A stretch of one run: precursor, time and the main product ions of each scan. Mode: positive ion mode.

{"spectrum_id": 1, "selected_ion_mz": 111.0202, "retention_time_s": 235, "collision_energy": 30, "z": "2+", "mz_array": [78.999, 88.004, 89.002, 90.507, 99.512, 100.510, 111.020, 115.964, 133.975, 138.980], "intensity_array": [45, 68, 9, 85, 100, 12, 48, 14, 12, 9]}

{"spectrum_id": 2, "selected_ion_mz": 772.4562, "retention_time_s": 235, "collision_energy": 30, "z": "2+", "mz_array": [155.070, 157.086, 175.097, 177.112, 195.123, 199.097, 221.138, 239.149, 283.175, 327.201], "intensity_array": [41, 13, 23, 100, 12, 15, 14, 15, 12, 13]}

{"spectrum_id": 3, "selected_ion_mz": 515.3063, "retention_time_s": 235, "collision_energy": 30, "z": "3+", "mz_array": [151.097, 155.070, 157.086, 175.096, 177.112, 195.123, 199.097, 221.138, 239.149, 287.148], "intensity_array": [15, 37, 12, 16, 100, 20, 16, 10, 14, 11]}

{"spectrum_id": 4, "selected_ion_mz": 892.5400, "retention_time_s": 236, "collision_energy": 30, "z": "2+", "mz_array": [155.070, 175.096, 177.112, 221.138, 229.155, 283.175, 327.202, 383.229, 384.233, 385.233], "intensity_array": [20, 22, 100, 13, 15, 14, 14, 15, 21, 16]}

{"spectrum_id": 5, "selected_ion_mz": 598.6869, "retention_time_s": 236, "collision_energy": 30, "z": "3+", "mz_array": [155.070, 155.099, 157.087, 175.097, 177.112, 178.115, 195.122, 221.139, 239.149, 283.176], "intensity_array": [20, 8, 9, 18, 100, 9, 11, 14, 18, 10]}

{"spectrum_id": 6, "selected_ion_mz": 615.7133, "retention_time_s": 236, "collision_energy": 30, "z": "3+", "mz_array": [155.070, 157.086, 175.096, 177.112, 195.122, 221.139, 239.149, 283.175, 327.201, 371.228], "intensity_array": [13, 9, 15, 100, 10, 16, 18, 16, 11, 11]}

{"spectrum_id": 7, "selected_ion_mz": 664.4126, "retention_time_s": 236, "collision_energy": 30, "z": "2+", "mz_array": [151.097, 155.070, 175.097, 177.112, 195.123, 199.096, 221.139, 239.150, 243.123, 283.174], "intensity_array": [14, 35, 23, 100, 27, 18, 13, 28, 14, 22]}

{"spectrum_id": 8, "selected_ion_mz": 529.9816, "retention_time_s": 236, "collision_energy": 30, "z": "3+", "mz_array": [155.070, 155.084, 157.087, 175.097, 177.112, 195.122, 199.096, 229.155, 239.149, 302.149], "intensity_array": [10, 16, 6, 8, 41, 7, 7, 100, 5, 7]}

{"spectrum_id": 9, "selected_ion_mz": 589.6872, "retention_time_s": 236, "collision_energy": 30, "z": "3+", "mz_array": [155.071, 175.096, 177.112, 195.122, 199.096, 221.139, 239.148, 283.175, 287.147, 327.202], "intensity_array": [19, 22, 100, 13, 11, 11, 18, 15, 10, 14]}

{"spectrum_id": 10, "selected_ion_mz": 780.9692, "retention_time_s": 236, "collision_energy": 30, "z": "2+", "mz_array": [155.071, 175.096, 177.112, 195.122, 199.097, 221.139, 239.149, 283.176, 287.149, 327.201], "intensity_array": [26, 15, 100, 17, 12, 13, 19, 21, 10, 9]}

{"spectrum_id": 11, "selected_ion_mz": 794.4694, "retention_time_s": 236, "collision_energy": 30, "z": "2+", "mz_array": [151.097, 155.070, 175.097, 177.112, 195.123, 199.097, 239.149, 243.122, 283.175, 287.150], "intensity_array": [10, 43, 18, 100, 15, 13, 17, 13, 13, 10]}

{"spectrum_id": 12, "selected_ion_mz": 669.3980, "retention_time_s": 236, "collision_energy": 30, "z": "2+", "mz_array": [151.097, 155.070, 175.096, 177.112, 195.123, 199.097, 221.139, 226.939, 243.123, 283.174], "intensity_array": [17, 55, 23, 100, 28, 18, 14, 15, 18, 16]}

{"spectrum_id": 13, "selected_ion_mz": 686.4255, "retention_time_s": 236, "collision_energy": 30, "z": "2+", "mz_array": [151.096, 155.070, 175.097, 177.112, 195.123, 199.096, 221.139, 239.149, 243.123, 283.176], "intensity_array": [15, 33, 16, 100, 25, 17, 15, 26, 15, 20]}

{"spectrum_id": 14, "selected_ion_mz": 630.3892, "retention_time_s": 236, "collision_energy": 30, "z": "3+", "mz_array": [155.070, 175.097, 177.112, 195.123, 221.138, 239.150, 243.123, 283.176, 327.201, 371.228], "intensity_array": [20, 21, 100, 14, 17, 17, 11, 21, 19, 17]}

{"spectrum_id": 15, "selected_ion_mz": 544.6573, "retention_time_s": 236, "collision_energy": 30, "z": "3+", "mz_array": [151.096, 155.070, 175.096, 177.112, 181.086, 195.122, 199.097, 229.154, 239.149, 283.176], "intensity_array": [12, 29, 20, 100, 11, 16, 13, 13, 15, 13]}

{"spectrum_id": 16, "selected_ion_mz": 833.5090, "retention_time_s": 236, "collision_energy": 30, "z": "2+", "mz_array": [155.070, 157.086, 175.096, 177.112, 199.096, 221.139, 239.149, 283.175, 327.201, 473.278], "intensity_array": [27, 12, 19, 100, 14, 14, 20, 21, 14, 17]}

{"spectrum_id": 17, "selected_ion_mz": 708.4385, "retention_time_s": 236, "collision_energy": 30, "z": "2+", "mz_array": [155.070, 175.097, 177.112, 195.123, 199.097, 229.155, 239.149, 243.122, 283.176, 327.202], "intensity_array": [34, 19, 100, 29, 17, 60, 36, 17, 22, 16]}

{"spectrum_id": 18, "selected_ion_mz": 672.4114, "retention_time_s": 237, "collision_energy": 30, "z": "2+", "mz_array": [177.112, 245.128, 279.171, 360.192, 361.195, 376.223, 377.226, 473.275, 474.278], "intensity_array": [11, 7, 5, 6, 4, 12, 12, 56, 100]}

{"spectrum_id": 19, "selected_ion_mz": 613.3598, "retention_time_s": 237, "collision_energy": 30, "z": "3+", "mz_array": [155.070, 155.099, 175.097, 177.112, 195.123, 199.145, 221.139, 227.102, 239.149, 283.175], "intensity_array": [17, 12, 14, 100, 16, 15, 13, 16, 12, 13]}

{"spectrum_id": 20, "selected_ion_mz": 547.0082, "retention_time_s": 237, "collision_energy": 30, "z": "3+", "mz_array": [155.070, 157.086, 175.096, 177.112, 195.122, 221.139, 239.149, 283.177, 327.203, 371.226], "intensity_array": [16, 17, 19, 100, 18, 17, 24, 19, 13, 13]}

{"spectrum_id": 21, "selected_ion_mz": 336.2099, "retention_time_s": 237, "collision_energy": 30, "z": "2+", "mz_array": [72.081, 86.096, 120.081, 132.102, 171.149, 195.113, 199.144, 245.128, 296.197, 342.181], "intensity_array": [36, 89, 100, 47, 23, 19, 15, 10, 11, 28]}

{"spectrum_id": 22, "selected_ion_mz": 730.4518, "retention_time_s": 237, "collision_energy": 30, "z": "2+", "mz_array": [151.097, 155.070, 175.097, 177.112, 195.122, 199.096, 221.138, 239.149, 243.124, 283.176], "intensity_array": [12, 28, 19, 100, 26, 16, 14, 25, 13, 20]}

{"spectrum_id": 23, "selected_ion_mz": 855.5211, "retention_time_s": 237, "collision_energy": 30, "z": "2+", "mz_array": [155.070, 175.096, 177.112, 195.122, 199.096, 221.138, 239.149, 283.176, 327.200, 371.228], "intensity_array": [19, 25, 100, 13, 12, 16, 18, 19, 14, 13]}

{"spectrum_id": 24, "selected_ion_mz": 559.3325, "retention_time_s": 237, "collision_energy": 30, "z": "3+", "mz_array": [151.096, 155.070, 157.086, 175.096, 177.112, 195.123, 199.097, 239.149, 283.175, 361.192], "intensity_array": [13, 31, 12, 16, 100, 19, 15, 18, 13, 19]}

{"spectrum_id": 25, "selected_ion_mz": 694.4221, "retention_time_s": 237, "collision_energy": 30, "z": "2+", "mz_array": [155.070, 175.097, 177.112, 195.123, 221.138, 239.149, 243.122, 283.176, 287.148, 327.201], "intensity_array": [27, 21, 100, 24, 19, 27, 12, 26, 13, 21]}

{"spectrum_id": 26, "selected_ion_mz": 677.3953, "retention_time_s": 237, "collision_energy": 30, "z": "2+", "mz_array": [151.096, 155.070, 175.097, 177.112, 195.123, 199.097, 239.149, 243.124, 283.176, 287.151], "intensity_array": [14, 38, 24, 100, 20, 18, 23, 15, 19, 12]}

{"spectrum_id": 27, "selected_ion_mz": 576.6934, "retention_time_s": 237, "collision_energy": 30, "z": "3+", "mz_array": [151.096, 155.070, 175.097, 177.112, 195.123, 221.139, 239.149, 283.175, 327.202, 371.227], "intensity_array": [11, 17, 16, 100, 19, 17, 20, 15, 13, 12]}

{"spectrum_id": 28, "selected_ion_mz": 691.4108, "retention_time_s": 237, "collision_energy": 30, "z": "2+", "mz_array": [151.097, 153.055, 155.070, 157.086, 175.096, 177.112, 195.123, 199.096, 239.149, 569.314], "intensity_array": [20, 14, 44, 15, 16, 100, 23, 18, 23, 13]}

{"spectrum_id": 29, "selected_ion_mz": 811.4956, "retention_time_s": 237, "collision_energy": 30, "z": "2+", "mz_array": [155.070, 175.097, 177.112, 221.138, 239.149, 263.139, 283.175, 327.203, 360.191, 361.195], "intensity_array": [23, 25, 100, 14, 20, 11, 13, 19, 14, 9]}

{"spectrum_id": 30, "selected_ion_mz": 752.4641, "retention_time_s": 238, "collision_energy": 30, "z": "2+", "mz_array": [151.097, 155.070, 157.086, 175.096, 177.112, 195.123, 199.096, 239.148, 283.176, 327.202], "intensity_array": [15, 33, 15, 24, 100, 19, 17, 28, 25, 22]}

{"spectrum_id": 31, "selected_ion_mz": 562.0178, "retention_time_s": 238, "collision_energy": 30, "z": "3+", "mz_array": [151.096, 155.070, 175.097, 177.112, 195.123, 221.138, 239.149, 283.175, 327.201, 583.323], "intensity_array": [12, 19, 17, 100, 17, 20, 16, 18, 12, 17]}

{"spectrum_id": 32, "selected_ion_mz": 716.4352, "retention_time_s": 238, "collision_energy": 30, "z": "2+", "mz_array": [155.070, 175.097, 177.112, 195.122, 199.097, 221.138, 239.149, 243.123, 283.175, 327.202], "intensity_array": [21, 16, 100, 16, 12, 11, 22, 11, 21, 15]}

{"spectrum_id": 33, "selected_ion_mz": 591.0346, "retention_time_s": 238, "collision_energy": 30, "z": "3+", "mz_array": [155.070, 175.096, 177.112, 195.123, 199.097, 221.138, 239.149, 283.175, 327.202, 415.254], "intensity_array": [19, 21, 100, 18, 12, 14, 27, 22, 12, 12]}

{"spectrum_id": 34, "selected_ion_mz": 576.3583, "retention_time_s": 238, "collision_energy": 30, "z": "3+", "mz_array": [155.070, 157.086, 175.096, 177.112, 195.123, 221.139, 239.148, 243.122, 283.175, 327.201], "intensity_array": [19, 11, 16, 100, 20, 15, 25, 10, 19, 11]}

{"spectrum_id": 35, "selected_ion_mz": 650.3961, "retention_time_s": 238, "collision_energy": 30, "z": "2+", "mz_array": [137.060, 155.070, 175.096, 177.112, 195.123, 199.096, 239.149, 243.123, 283.176, 327.202], "intensity_array": [23, 33, 22, 100, 22, 16, 28, 14, 22, 18]}

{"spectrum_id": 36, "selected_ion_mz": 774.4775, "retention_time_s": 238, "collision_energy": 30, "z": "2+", "mz_array": [155.070, 175.096, 177.112, 195.123, 199.096, 221.138, 239.149, 283.176, 287.148, 327.202], "intensity_array": [28, 23, 100, 16, 14, 19, 24, 17, 13, 16]}

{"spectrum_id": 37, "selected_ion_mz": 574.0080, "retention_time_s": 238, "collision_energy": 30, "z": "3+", "mz_array": [155.070, 157.086, 175.097, 177.112, 195.122, 199.096, 215.138, 221.138, 239.149, 283.175], "intensity_array": [37, 11, 18, 100, 21, 16, 36, 13, 21, 13]}

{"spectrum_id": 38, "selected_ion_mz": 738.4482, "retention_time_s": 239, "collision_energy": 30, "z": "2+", "mz_array": [155.070, 175.097, 177.112, 195.123, 199.096, 221.139, 239.149, 283.175, 327.200, 371.228], "intensity_array": [24, 23, 100, 14, 12, 14, 20, 24, 15, 13]}

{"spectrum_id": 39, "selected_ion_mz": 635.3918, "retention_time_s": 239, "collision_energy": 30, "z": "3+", "mz_array": [155.070, 175.097, 177.112, 195.123, 199.097, 221.138, 229.154, 239.148, 283.174, 371.227], "intensity_array": [20, 18, 100, 19, 14, 16, 16, 20, 16, 14]}

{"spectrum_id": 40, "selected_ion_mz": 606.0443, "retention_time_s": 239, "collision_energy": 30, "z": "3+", "mz_array": [155.070, 157.086, 175.097, 177.112, 195.122, 221.138, 239.149, 283.174, 327.200, 371.228], "intensity_array": [19, 10, 20, 100, 21, 21, 23, 17, 11, 11]}

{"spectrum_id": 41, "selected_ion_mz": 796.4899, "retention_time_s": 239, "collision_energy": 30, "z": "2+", "mz_array": [151.096, 155.070, 157.086, 175.096, 177.112, 195.122, 199.096, 221.139, 239.149, 283.175], "intensity_array": [13, 28, 12, 23, 100, 22, 13, 15, 15, 22]}

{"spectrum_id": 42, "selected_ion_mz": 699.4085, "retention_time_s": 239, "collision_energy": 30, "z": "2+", "mz_array": [155.070, 157.085, 175.097, 177.112, 195.122, 199.096, 221.138, 239.150, 243.119, 283.175], "intensity_array": [33, 13, 24, 100, 22, 16, 12, 22, 12, 14]}

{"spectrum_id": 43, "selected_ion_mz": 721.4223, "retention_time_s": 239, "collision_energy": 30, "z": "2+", "mz_array": [155.070, 157.085, 175.097, 177.112, 195.122, 199.096, 226.932, 239.148, 360.193, 361.194], "intensity_array": [41, 13, 20, 100, 20, 13, 14, 20, 26, 31]}

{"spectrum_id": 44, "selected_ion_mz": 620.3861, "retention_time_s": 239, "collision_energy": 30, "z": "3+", "mz_array": [155.070, 157.086, 175.096, 177.112, 195.123, 221.138, 239.150, 283.176, 327.203, 415.256], "intensity_array": [21, 12, 16, 100, 18, 24, 17, 14, 13, 9]}

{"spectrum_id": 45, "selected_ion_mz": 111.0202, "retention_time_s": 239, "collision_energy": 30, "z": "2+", "mz_array": [78.999, 83.997, 88.004, 90.507, 99.512, 100.510, 111.020, 115.964, 133.975, 138.980], "intensity_array": [52, 7, 63, 91, 100, 8, 46, 14, 13, 10]}

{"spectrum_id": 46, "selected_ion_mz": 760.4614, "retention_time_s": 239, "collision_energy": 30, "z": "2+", "mz_array": [155.070, 175.096, 177.112, 195.122, 221.138, 239.148, 283.175, 287.149, 327.202, 371.228], "intensity_array": [30, 20, 100, 16, 15, 26, 26, 13, 23, 13]}

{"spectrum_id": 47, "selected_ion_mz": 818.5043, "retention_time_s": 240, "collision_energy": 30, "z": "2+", "mz_array": [155.070, 175.097, 177.112, 195.123, 221.138, 226.930, 239.149, 243.122, 283.174, 327.201], "intensity_array": [29, 22, 100, 16, 13, 13, 17, 13, 16, 12]}

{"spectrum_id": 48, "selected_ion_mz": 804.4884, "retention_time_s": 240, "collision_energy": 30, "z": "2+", "mz_array": [155.070, 175.097, 177.112, 195.123, 221.138, 239.149, 283.175, 327.201, 331.176, 371.229], "intensity_array": [19, 24, 100, 14, 14, 20, 29, 21, 11, 15]}

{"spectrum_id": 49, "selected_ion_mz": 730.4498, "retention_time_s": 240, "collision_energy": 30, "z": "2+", "mz_array": [155.070, 175.097, 177.112, 195.123, 199.096, 221.138, 229.155, 239.149, 283.175, 371.228], "intensity_array": [32, 21, 100, 20, 13, 14, 17, 21, 20, 11]}

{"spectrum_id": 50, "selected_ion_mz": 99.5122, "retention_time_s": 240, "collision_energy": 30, "mz_array": [53.931, 56.049, 58.029, 69.034, 83.086], "intensity_array": [39, 47, 100, 87, 54]}

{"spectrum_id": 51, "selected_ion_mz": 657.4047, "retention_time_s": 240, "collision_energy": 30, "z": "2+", "mz_array": [137.059, 155.070, 175.097, 177.112, 195.122, 199.096, 221.138, 239.149, 243.123, 283.175], "intensity_array": [32, 28, 19, 100, 28, 15, 15, 28, 14, 21]}

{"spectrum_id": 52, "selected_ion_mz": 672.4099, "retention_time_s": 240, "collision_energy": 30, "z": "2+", "mz_array": [155.070, 177.112, 239.148, 245.128, 283.175, 360.192, 376.224, 377.227, 473.276, 474.279], "intensity_array": [10, 34, 8, 6, 7, 7, 9, 10, 49, 100]}

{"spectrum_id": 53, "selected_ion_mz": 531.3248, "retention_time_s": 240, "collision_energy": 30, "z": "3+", "mz_array": [151.097, 155.069, 175.096, 177.112, 195.122, 199.096, 221.138, 229.154, 230.157, 239.148], "intensity_array": [18, 42, 18, 100, 25, 22, 24, 58, 32, 24]}

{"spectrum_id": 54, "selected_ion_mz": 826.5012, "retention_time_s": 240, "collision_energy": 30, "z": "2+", "mz_array": [155.070, 175.097, 177.112, 195.122, 221.138, 239.148, 243.123, 283.176, 327.202, 566.553], "intensity_array": [20, 21, 100, 13, 13, 15, 11, 17, 18, 28]}

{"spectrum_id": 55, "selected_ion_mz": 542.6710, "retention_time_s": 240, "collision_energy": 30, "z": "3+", "mz_array": [155.070, 173.081, 175.097, 177.112, 195.122, 221.140, 239.149, 283.175, 327.203, 371.228], "intensity_array": [50, 21, 19, 100, 31, 16, 18, 17, 15, 15]}

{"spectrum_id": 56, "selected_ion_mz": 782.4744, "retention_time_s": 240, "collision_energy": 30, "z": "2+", "mz_array": [155.071, 175.097, 177.112, 195.122, 199.097, 221.138, 239.148, 283.175, 327.202, 371.228], "intensity_array": [29, 21, 100, 12, 11, 17, 20, 21, 18, 12]}

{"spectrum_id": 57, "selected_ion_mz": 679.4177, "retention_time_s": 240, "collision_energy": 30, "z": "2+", "mz_array": [151.096, 155.070, 175.096, 177.112, 195.123, 199.096, 221.138, 239.149, 283.175, 327.201], "intensity_array": [15, 32, 21, 100, 24, 17, 14, 31, 16, 19]}

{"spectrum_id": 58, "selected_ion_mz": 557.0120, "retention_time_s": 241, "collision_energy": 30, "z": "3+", "mz_array": [155.071, 175.096, 177.112, 195.123, 221.139, 239.149, 283.175, 327.202, 371.229, 415.255], "intensity_array": [22, 20, 100, 17, 18, 24, 24, 16, 11, 11]}

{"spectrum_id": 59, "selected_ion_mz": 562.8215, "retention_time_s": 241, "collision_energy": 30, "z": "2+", "mz_array": [133.086, 171.149, 199.108, 227.103, 237.159, 344.182, 353.196, 455.265, 583.323, 584.325], "intensity_array": [87, 41, 29, 49, 36, 37, 27, 39, 100, 25]}

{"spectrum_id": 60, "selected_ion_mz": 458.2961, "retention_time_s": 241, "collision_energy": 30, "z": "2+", "mz_array": [111.044, 117.091, 120.081, 130.086, 131.070, 133.086, 175.096, 177.112], "intensity_array": [7, 5, 5, 4, 11, 100, 7, 14]}

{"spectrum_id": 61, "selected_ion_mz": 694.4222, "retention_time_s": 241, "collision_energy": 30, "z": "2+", "mz_array": [155.070, 175.096, 177.112, 195.123, 221.138, 239.149, 283.175, 287.149, 327.202, 371.226], "intensity_array": [27, 20, 100, 25, 14, 25, 25, 13, 19, 12]}

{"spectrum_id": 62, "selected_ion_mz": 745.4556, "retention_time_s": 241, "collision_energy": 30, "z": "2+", "mz_array": [155.071, 175.096, 177.112, 199.096, 221.138, 239.148, 243.124, 283.175, 327.202, 331.175], "intensity_array": [25, 31, 100, 15, 13, 23, 11, 19, 17, 18]}

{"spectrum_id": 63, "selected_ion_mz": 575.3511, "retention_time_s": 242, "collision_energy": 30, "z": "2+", "mz_array": [131.070, 133.086, 137.060, 155.070, 177.113, 195.123, 199.096, 216.123, 217.127, 239.149], "intensity_array": [6, 100, 10, 10, 21, 7, 6, 10, 6, 7]}

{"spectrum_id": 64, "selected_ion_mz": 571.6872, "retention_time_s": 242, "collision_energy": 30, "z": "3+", "mz_array": [155.070, 175.097, 177.112, 195.123, 221.138, 230.114, 239.148, 283.175, 327.200, 337.224], "intensity_array": [20, 21, 100, 25, 17, 39, 25, 23, 14, 14]}

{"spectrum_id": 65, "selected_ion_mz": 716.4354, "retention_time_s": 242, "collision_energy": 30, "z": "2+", "mz_array": [155.070, 175.096, 177.112, 195.122, 221.138, 239.149, 243.123, 283.176, 327.202, 331.174], "intensity_array": [18, 17, 100, 15, 12, 23, 10, 23, 19, 10]}

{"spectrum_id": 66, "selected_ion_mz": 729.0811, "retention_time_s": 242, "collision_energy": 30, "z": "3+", "mz_array": [200.139, 227.102, 344.182, 455.266, 583.323, 638.349, 834.470, 926.497, 933.542, 1032.603], "intensity_array": [89, 66, 75, 32, 100, 37, 48, 43, 48, 40]}

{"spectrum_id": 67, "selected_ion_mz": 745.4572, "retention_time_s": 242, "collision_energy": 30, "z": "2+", "mz_array": [155.069, 157.086, 175.096, 177.112, 195.123, 199.097, 226.935, 239.148, 283.175, 287.149], "intensity_array": [49, 20, 19, 100, 28, 14, 16, 34, 28, 19]}

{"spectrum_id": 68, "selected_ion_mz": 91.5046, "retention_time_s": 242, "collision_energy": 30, "mz_array": [45.053, 51.962, 66.030], "intensity_array": [100, 53, 38]}

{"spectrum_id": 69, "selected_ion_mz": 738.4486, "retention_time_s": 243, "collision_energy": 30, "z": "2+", "mz_array": [155.070, 175.097, 177.112, 195.122, 199.096, 221.140, 239.149, 283.175, 327.202, 371.226], "intensity_array": [29, 16, 100, 15, 17, 19, 28, 23, 18, 15]}

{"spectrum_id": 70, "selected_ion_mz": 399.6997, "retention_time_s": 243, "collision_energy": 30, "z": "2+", "mz_array": [85.028, 116.071, 120.080, 136.076, 162.091, 233.128, 261.123, 275.175, 303.170, 359.196], "intensity_array": [14, 100, 7, 23, 8, 22, 10, 16, 12, 9]}

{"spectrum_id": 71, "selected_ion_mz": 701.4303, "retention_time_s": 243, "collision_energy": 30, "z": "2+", "mz_array": [155.070, 175.097, 177.112, 181.085, 195.124, 199.097, 221.137, 239.149, 283.176, 371.224], "intensity_array": [25, 28, 100, 16, 17, 19, 15, 28, 23, 18]}

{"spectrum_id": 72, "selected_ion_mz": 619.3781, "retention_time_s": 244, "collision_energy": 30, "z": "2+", "mz_array": [131.071, 133.086, 134.090, 137.060, 155.070, 177.112, 195.123, 199.098, 239.149, 283.174], "intensity_array": [9, 100, 6, 8, 10, 24, 8, 6, 9, 6]}

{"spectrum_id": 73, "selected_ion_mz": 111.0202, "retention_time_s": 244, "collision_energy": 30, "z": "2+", "mz_array": [78.999, 88.004, 90.507, 91.505, 99.512, 100.510, 111.020, 115.964, 133.975, 138.980], "intensity_array": [47, 60, 87, 8, 100, 8, 50, 15, 12, 8]}

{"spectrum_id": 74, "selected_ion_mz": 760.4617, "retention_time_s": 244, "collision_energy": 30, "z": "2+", "mz_array": [155.071, 175.096, 177.112, 184.073, 221.139, 226.941, 239.149, 283.173, 327.201, 375.204], "intensity_array": [27, 21, 100, 16, 25, 23, 26, 23, 28, 14]}

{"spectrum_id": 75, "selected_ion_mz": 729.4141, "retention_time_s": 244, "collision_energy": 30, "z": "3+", "mz_array": [200.140, 227.102, 342.180, 344.180, 583.323, 638.352, 834.479, 926.490, 933.543, 1032.608], "intensity_array": [87, 60, 39, 83, 100, 44, 48, 46, 47, 39]}

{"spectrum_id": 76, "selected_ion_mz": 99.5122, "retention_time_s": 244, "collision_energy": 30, "mz_array": [58.029, 69.033, 71.049, 72.045, 82.028, 83.013], "intensity_array": [78, 100, 28, 51, 29, 30]}

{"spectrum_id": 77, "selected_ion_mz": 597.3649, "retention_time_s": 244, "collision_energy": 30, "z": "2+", "mz_array": [131.070, 133.086, 137.060, 151.097, 155.069, 177.112, 195.123, 239.149, 243.122, 283.176], "intensity_array": [10, 100, 12, 9, 9, 29, 11, 8, 6, 7]}

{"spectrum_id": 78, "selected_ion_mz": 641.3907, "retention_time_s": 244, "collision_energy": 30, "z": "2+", "mz_array": [133.086, 134.089, 137.060, 151.096, 155.070, 175.097, 177.112, 195.122, 199.096, 239.149], "intensity_array": [100, 5, 9, 5, 10, 6, 22, 7, 6, 6]}

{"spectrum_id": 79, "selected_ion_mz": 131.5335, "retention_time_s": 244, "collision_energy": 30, "mz_array": [78.999, 86.096, 88.004, 111.020], "intensity_array": [9, 100, 17, 32]}

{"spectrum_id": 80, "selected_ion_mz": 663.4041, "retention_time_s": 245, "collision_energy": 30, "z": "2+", "mz_array": [151.097, 155.071, 175.097, 177.112, 195.123, 199.096, 221.141, 229.153, 239.149, 283.177], "intensity_array": [26, 38, 24, 100, 30, 24, 15, 19, 31, 22]}

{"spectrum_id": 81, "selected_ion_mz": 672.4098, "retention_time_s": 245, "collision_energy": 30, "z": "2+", "mz_array": [155.071, 175.097, 177.112, 195.122, 229.155, 283.178, 376.224, 377.228, 473.276, 474.280], "intensity_array": [22, 13, 57, 13, 21, 11, 13, 11, 45, 100]}

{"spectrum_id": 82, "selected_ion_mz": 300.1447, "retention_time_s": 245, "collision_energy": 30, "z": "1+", "mz_array": [106.065, 130.065, 136.075, 282.134, 300.144], "intensity_array": [1, 2, 1, 1, 100]}

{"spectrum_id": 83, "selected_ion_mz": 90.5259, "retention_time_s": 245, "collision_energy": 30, "mz_array": [44.049, 72.081], "intensity_array": [100, 4]}

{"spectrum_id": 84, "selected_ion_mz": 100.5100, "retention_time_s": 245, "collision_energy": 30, "mz_array": [59.060], "intensity_array": [100]}

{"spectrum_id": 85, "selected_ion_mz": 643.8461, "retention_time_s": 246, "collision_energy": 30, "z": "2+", "mz_array": [199.108, 227.103, 229.118, 342.181, 344.181, 427.270, 455.266, 472.292, 583.324, 584.326], "intensity_array": [51, 100, 29, 52, 89, 20, 50, 24, 92, 22]}

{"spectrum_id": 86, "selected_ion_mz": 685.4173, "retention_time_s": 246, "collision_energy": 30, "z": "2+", "mz_array": [151.097, 155.070, 157.086, 175.097, 177.112, 195.123, 199.097, 201.111, 239.149, 283.176], "intensity_array": [19, 42, 19, 25, 100, 22, 27, 18, 28, 20]}

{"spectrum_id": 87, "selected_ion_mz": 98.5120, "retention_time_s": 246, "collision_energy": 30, "mz_array": [43.018, 56.965, 70.065], "intensity_array": [40, 59, 100]}

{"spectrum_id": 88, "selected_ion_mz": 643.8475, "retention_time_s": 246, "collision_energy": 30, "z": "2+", "mz_array": [199.108, 227.103, 229.118, 342.181, 344.181, 427.270, 455.266, 472.291, 583.323, 584.326], "intensity_array": [51, 100, 32, 56, 97, 18, 51, 21, 92, 25]}

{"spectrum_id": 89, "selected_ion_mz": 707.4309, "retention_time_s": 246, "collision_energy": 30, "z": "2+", "mz_array": [151.096, 155.070, 175.096, 177.112, 195.122, 199.096, 239.149, 243.124, 283.175, 1045.266], "intensity_array": [25, 22, 29, 100, 36, 29, 31, 18, 20, 20]}

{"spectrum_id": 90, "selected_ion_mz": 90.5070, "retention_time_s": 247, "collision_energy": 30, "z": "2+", "mz_array": [44.049, 72.081], "intensity_array": [100, 4]}

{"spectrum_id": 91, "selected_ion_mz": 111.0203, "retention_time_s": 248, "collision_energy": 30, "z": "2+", "mz_array": [78.999, 83.997, 88.004, 90.507, 91.505, 99.512, 111.020, 115.964, 133.975, 138.980], "intensity_array": [56, 10, 56, 100, 10, 95, 51, 16, 13, 11]}

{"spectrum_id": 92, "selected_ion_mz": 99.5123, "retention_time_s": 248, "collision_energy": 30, "mz_array": [58.029, 69.034, 78.000, 83.086], "intensity_array": [85, 100, 43, 46]}

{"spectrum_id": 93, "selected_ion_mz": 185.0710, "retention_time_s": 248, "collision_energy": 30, "mz_array": [99.969, 116.972, 117.980, 127.975, 139.988, 140.996, 143.959, 161.969, 185.071], "intensity_array": [5, 5, 56, 4, 9, 28, 11, 7, 100]}

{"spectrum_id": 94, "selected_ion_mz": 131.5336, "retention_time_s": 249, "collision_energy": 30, "mz_array": [78.999, 86.096, 88.004, 100.014, 111.020, 112.018], "intensity_array": [9, 100, 22, 4, 54, 7]}

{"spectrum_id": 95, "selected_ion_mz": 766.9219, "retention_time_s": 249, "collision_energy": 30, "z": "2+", "mz_array": [169.134, 227.102, 310.140, 344.183, 381.213, 409.207, 455.265, 508.275, 583.323, 926.494], "intensity_array": [58, 40, 24, 51, 62, 100, 34, 37, 82, 44]}

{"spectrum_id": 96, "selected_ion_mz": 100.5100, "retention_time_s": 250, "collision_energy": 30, "mz_array": [59.060], "intensity_array": [100]}

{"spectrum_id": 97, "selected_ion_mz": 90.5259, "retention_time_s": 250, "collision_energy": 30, "mz_array": [44.049, 72.081], "intensity_array": [100, 4]}

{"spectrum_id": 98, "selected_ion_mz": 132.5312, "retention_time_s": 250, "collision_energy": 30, "mz_array": [79.997, 86.096, 87.100, 89.002, 112.018], "intensity_array": [4, 100, 6, 10, 18]}

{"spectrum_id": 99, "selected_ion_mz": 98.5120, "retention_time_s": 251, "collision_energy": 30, "mz_array": [56.965, 57.070, 70.065, 71.049, 81.069], "intensity_array": [56, 51, 100, 52, 36]}

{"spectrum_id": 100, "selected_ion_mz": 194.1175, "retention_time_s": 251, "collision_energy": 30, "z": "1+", "mz_array": [58.065, 87.970, 135.044, 170.065, 194.117], "intensity_array": [10, 1, 26, 1, 100]}

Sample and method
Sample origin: Lacticaseibacillus casei
MS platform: Thermo Orbitrap Exploris 120
This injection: time: 2 hours; dose: 1.5 mM; genotype: wild type; method: positive ion mode, reversed phase; material: bacterial cells; medium: MRS; treatment: hydrogen peroxide oxidative stress
Dataset: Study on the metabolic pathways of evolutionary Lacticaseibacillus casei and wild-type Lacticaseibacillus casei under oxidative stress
